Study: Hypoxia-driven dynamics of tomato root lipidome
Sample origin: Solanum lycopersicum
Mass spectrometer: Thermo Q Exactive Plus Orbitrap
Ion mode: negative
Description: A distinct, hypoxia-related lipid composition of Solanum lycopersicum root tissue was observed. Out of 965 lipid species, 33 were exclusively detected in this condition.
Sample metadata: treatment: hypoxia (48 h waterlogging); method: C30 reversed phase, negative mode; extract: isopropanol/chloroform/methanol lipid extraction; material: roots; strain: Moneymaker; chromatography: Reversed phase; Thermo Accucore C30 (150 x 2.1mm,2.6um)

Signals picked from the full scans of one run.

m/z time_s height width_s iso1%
417.8760 645 3.1e5 45 -
260.8991 645 1.8e5 50 -
115.9231 645 1.6e5 54 -
729.4715 645 1.1e5 11 57
214.9089 645 9.9e4 38 -
116.9230 645 9.3e4 56 -
708.4613 645 8.1e4 19 39
767.4875 646 4.1e5 8 48
198.8638 646 1.8e5 48 -
816.5399 646 9.3e4 32 -
842.5559 646 6.3e4 18 47
299.7765 646 6.3e4 30 -
764.4877 648 6.2e5 10 47
303.8986 648 5.4e5 50 23
158.9814 648 1.5e5 37 -
244.8486 648 7.9e4 46 -
415.8815 648 6.2e4 24 -
206.8827 648 5.8e4 45 -
259.9007 650 6.7e5 50 -
418.8764 650 1.3e5 40 -
116.9690 650 9.4e4 50 -
115.9249 650 8.5e4 40 -
112.9895 650 8.2e4 199 -
128.9583 650 7.4e4 34 -
561.4200 650 5.8e4 8 -
618.4776 651 3.4e5 21 45
210.9160 651 1.5e5 50 -
293.8699 651 6.2e4 45 32
778.5035 653 4.1e5 17 52
342.8551 653 2.0e5 46 -
115.9150 653 1.8e5 51 -
112.9806 653 1.8e5 37 -
158.9681 653 1.5e5 31 -
301.9041 653 6.7e4 48 -
161.8930 653 6.3e4 161 -
824.5449 654 1.1e5 16 -
144.9280 654 8.4e4 61 -
201.8489 654 5.9e4 30 -
682.4459 656 4.1e5 8 37
728.4875 656 5.8e4 8 -
